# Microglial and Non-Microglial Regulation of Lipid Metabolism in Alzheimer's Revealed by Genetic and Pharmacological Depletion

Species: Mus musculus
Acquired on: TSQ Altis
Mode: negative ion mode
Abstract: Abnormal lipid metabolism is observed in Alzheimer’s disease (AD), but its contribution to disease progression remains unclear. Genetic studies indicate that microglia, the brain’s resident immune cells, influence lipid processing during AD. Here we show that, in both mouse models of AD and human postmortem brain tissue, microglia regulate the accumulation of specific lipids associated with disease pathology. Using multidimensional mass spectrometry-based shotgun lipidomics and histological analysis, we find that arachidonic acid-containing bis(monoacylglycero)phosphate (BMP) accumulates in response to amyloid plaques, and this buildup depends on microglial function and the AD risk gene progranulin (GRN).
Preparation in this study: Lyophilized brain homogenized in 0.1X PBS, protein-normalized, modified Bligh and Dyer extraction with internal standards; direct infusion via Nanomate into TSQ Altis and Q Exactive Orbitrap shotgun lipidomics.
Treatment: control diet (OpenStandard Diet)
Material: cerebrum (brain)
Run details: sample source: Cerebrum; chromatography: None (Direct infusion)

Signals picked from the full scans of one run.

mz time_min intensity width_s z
715.1 0.71 3.6e4 4 -
996.5 0.71 3.3e4 10 -
918.5 0.71 3.2e4 16 -
937.1 0.71 2.8e4 6 -
744.2 0.72 8.9e4 5 1
725.0 0.72 6.9e4 18 -
609.7 0.72 5.3e4 14 -
646.3 0.72 5.3e4 7 -
892.9 0.72 4.7e4 7 -
993.1 0.72 4.7e4 16 -
697.9 0.72 4.4e4 9 -
984.3 0.72 4.2e4 10 -
787.2 0.72 4.1e4 5 -
982.5 0.72 4.0e4 13 -
988.2 0.72 3.4e4 7 -
874.0 0.72 3.4e4 11 -
635.5 0.72 2.9e4 10 -
991.0 0.72 2.8e4 13 -
935.6 0.72 2.1e4 9 -
821.7 0.73 6.6e4 19 -
758.9 0.73 5.3e4 9 -
731.2 0.73 5.1e4 10 -
690.2 0.73 4.6e4 12 -
654.5 0.73 4.6e4 11 -
843.5 0.73 4.3e4 14 -
643.5 0.73 4.0e4 13 -
904.0 0.73 3.4e4 9 -
888.6 0.75 1.2e5 25 -
958.0 0.75 5.5e4 2 -
915.1 0.75 3.4e4 10 -
921.3 0.75 3.3e4 10 -
902.0 0.75 3.1e4 12 -
981.1 0.75 2.7e4 14 -
787.5 0.76 6.4e4 17 -
764.1 0.76 6.0e4 7 -
634.3 0.76 5.8e4 11 -
850.2 0.76 5.4e4 6 -
986.5 0.76 3.8e4 11 -
937.9 0.76 2.9e4 3 -
694.1 0.78 7.3e4 10 -
756.7 0.78 5.5e4 9 -
652.8 0.78 5.2e4 18 -
912.9 0.78 4.7e4 4 -
903.6 0.78 3.4e4 10 -
993.8 0.78 3.1e4 3 1
920.7 0.78 2.9e4 8 -
975.9 0.78 2.7e4 10 -
611.7 0.79 5.0e4 6 -
618.1 0.79 4.6e4 6 -
904.9 0.79 4.0e4 14 -
677.4 0.79 3.9e4 9 -
935.9 0.79 2.9e4 7 -
699.1 0.80 5.7e4 8 -
786.0 0.80 4.5e4 5 -
922.2 0.80 3.8e4 10 -
817.2 0.80 3.7e4 4 -
928.9 0.80 3.5e4 10 -
605.2 0.80 3.3e4 4 -
964.3 0.80 3.1e4 6 -
668.8 0.82 5.1e4 6 -
761.0 0.82 4.6e4 6 -
868.1 0.82 4.6e4 5 -
966.2 0.82 2.9e4 11 -
940.8 0.82 2.3e4 8 -
645.3 0.83 5.7e4 5 -
813.1 0.83 5.2e4 13 -
991.8 0.83 3.5e4 12 -
958.7 0.83 3.2e4 7 -
967.9 0.83 3.1e4 12 -
914.4 0.83 3.1e4 2 -
956.2 0.83 2.8e4 7 -
651.6 0.84 5.3e4 7 -
640.4 0.84 3.6e4 9 -
973.5 0.84 2.7e4 2 -
707.8 0.86 7.2e4 7 -
741.7 0.86 5.2e4 13 -
799.6 0.86 4.7e4 6 -
670.6 0.86 4.2e4 7 -
896.1 0.86 3.3e4 6 -
784.6 0.87 6.0e4 6 -
822.8 0.87 5.6e4 10 -
953.7 0.87 4.8e4 5 -
845.2 0.87 3.8e4 8 -
705.9 0.87 3.6e4 6 -
899.2 0.87 3.3e4 6 -
636.6 0.87 3.0e4 7 -
799.9 0.87 2.8e4 10 -
930.0 0.87 2.4e4 7 -
918.2 0.88 3.8e4 7 -
825.2 0.88 3.6e4 8 -
669.6 0.88 2.6e4 6 -
639.7 0.90 5.2e4 9 -
698.3 0.90 4.5e4 18 -
740.3 0.90 4.2e4 4 -
720.9 0.90 4.0e4 9 -
982.0 0.90 3.2e4 13 -
923.6 0.90 2.7e4 6 -
916.1 0.91 4.7e4 6 -
883.3 0.92 6.7e4 6 -
807.1 0.92 5.4e4 14 -
877.0 0.92 3.6e4 7 -
807.9 0.94 4.6e4 4 -
827.5 0.94 4.4e4 5 -
993.0 0.94 4.4e4 6 -
898.4 0.94 4.2e4 7 -
956.7 0.94 3.2e4 6 -
907.2 0.94 2.6e4 8 -
893.5 0.95 5.3e4 6 -
815.7 0.95 4.1e4 13 -
999.1 0.95 3.3e4 10 -
657.9 0.96 8.0e4 3 -
